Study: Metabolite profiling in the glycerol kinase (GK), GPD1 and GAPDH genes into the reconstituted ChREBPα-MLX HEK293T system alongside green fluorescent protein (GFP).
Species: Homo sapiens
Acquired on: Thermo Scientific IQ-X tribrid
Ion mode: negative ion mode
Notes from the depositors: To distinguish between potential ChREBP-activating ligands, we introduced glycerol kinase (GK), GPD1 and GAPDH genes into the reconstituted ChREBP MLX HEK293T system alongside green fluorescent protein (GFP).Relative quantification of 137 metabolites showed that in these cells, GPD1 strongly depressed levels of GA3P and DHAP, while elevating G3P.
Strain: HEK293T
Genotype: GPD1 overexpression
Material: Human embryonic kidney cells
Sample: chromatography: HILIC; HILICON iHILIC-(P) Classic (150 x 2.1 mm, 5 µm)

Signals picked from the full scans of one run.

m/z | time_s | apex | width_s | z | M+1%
288.959 | 574 | 4.5e4 | 6 | - | -
289.995 | 574 | 4.1e4 | 8 | - | -
569.238 | 574 | 3.9e4 | 8 | - | -
105.019 | 574 | 3.3e4 | 14 | - | -
166.975 | 574 | 2.5e4 | 8 | - | -
89.029 | 574 | 2.2e4 | 12 | - | -
128.038 | 574 | 2.0e4 | 11 | - | -
112.054 | 574 | 1.9e4 | 9 | - | -
210.972 | 574 | 1.6e4 | 6 | - | -
341.039 | 574 | 1.6e4 | 6 | - | -
128.040 | 574 | 1.6e4 | 8 | - | -
88.042 | 574 | 1.5e4 | 6 | - | -
262.963 | 574 | 1.5e4 | 8 | - | -
210.982 | 574 | 1.4e4 | 6 | - | -
236.023 | 575 | 1.8e5 | 8 | 1 | 8
338.066 | 575 | 1.2e5 | 6 | 1 | 12
284.911 | 575 | 4.1e4 | 6 | - | -
194.906 | 575 | 1.9e4 | 8 | - | -
218.013 | 575 | 1.8e4 | 8 | - | -
244.997 | 575 | 1.7e4 | 8 | - | -
187.025 | 575 | 1.6e4 | 6 | - | -
154.965 | 577 | 1.6e5 | 8 | - | -
742.068 | 577 | 1.2e5 | 8 | 1 | 25
309.506 | 577 | 4.1e4 | 8 | 2 | 20
306.898 | 577 | 1.7e4 | 5 | - | -
403.556 | 577 | 1.7e4 | 6 | - | -
356.989 | 577 | 1.6e4 | 5 | - | -
382.550 | 577 | 1.6e4 | 6 | - | -
620.020 | 577 | 1.5e4 | 8 | - | -
840.036 | 579 | 1.4e4 | 6 | - | -
79.957 | 580 | 1.8e5 | 8 | - | -
387.035 | 580 | 7.7e4 | 8 | 1 | 12
195.927 | 580 | 7.1e4 | 8 | - | -
174.937 | 580 | 6.9e4 | 11 | - | -
97.959 | 580 | 6.1e4 | 8 | - | -
232.883 | 580 | 5.5e4 | 8 | - | -
134.916 | 580 | 5.2e4 | 9 | - | -
176.917 | 580 | 4.8e4 | 8 | - | -
271.057 | 580 | 4.3e4 | 8 | - | -
643.116 | 580 | 3.9e4 | 8 | 1 | 29
289.068 | 580 | 3.9e4 | 9 | 1 | 11
118.942 | 580 | 3.3e4 | 9 | - | -
321.055 | 580 | 2.7e4 | 8 | - | -
603.956 | 580 | 1.9e4 | 8 | - | -
196.885 | 580 | 1.8e4 | 9 | - | -
402.011 | 582 | 2.2e5 | 8 | 1 | 10
216.909 | 582 | 4.4e4 | 8 | - | -
499.978 | 582 | 3.8e4 | 6 | - | -
194.917 | 582 | 2.8e4 | 8 | - | -
686.042 | 582 | 2.0e4 | 6 | - | -
293.534 | 583 | 4.0e4 | 8 | - | -
134.895 | 583 | 2.9e4 | 12 | - | -
243.018 | 583 | 1.8e4 | 8 | - | -
252.915 | 585 | 1.8e4 | 11 | - | -
116.929 | 585 | 1.8e4 | 19 | - | -
275.088 | 586 | 1.6e5 | 8 | 1 | 11
96.977 | 586 | 1.3e4 | 14 | - | -
243.062 | 588 | 3.2e4 | 11 | - | -
129.013 | 588 | 1.9e4 | 9 | - | -
173.002 | 589 | 3.0e4 | 9 | - | -
229.046 | 591 | 2.0e5 | 8 | 1 | 8
633.125 | 591 | 4.1e4 | 8 | 1 | 28
132.030 | 591 | 2.3e4 | 9 | - | -
130.033 | 591 | 2.0e4 | 9 | - | -
123.025 | 591 | 1.6e4 | 8 | - | -
166.975 | 593 | 1.4e5 | 8 | 1 | 2
306.067 | 593 | 1.2e5 | 8 | 2 | 29
649.100 | 593 | 7.9e4 | 9 | 1 | 24
272.089 | 593 | 2.4e4 | 8 | - | -
353.004 | 593 | 1.7e4 | 8 | - | -
779.127 | 593 | 1.5e4 | 6 | - | -
152.785 | 593 | 1.4e4 | 8 | - | -
304.061 | 593 | 1.3e4 | 9 | - | -
191.035 | 596 | 3.1e4 | 14 | - | -
191.041 | 596 | 2.2e4 | 11 | - | -
191.000 | 596 | 2.0e4 | 11 | - | -
371.538 | 597 | 1.5e5 | 8 | 2 | 25
744.083 | 597 | 1.2e5 | 9 | 1 | 25
825.140 | 597 | 1.7e4 | 6 | - | -
190.994 | 597 | 1.6e4 | 9 | - | -
231.000 | 599 | 1.6e5 | 9 | 1 | 13
217.016 | 599 | 1.1e5 | 9 | 1 | 7
168.999 | 599 | 9.6e4 | 8 | 1 | 9
405.016 | 599 | 9.1e4 | 8 | 1 | 24
114.996 | 599 | 7.9e4 | 8 | - | -
154.999 | 599 | 3.0e4 | 11 | - | -
216.020 | 599 | 2.9e4 | 9 | - | -
273.010 | 599 | 2.9e4 | 8 | 1 | 17
255.995 | 599 | 2.7e4 | 8 | 1 | 18
167.991 | 599 | 2.5e4 | 8 | - | -
426.985 | 599 | 2.2e4 | 8 | - | -
128.038 | 599 | 1.8e4 | 20 | - | -
127.494 | 599 | 1.8e4 | 8 | - | -
391.032 | 599 | 1.7e4 | 6 | - | -
115.995 | 599 | 1.6e4 | 8 | - | -
237.984 | 599 | 1.5e4 | 8 | - | -
190.322 | 599 | 1.5e4 | 9 | - | -
268.955 | 599 | 1.5e4 | 9 | - | -
130.999 | 599 | 1.5e4 | 6 | - | -
151.984 | 599 | 1.5e4 | 8 | - | -
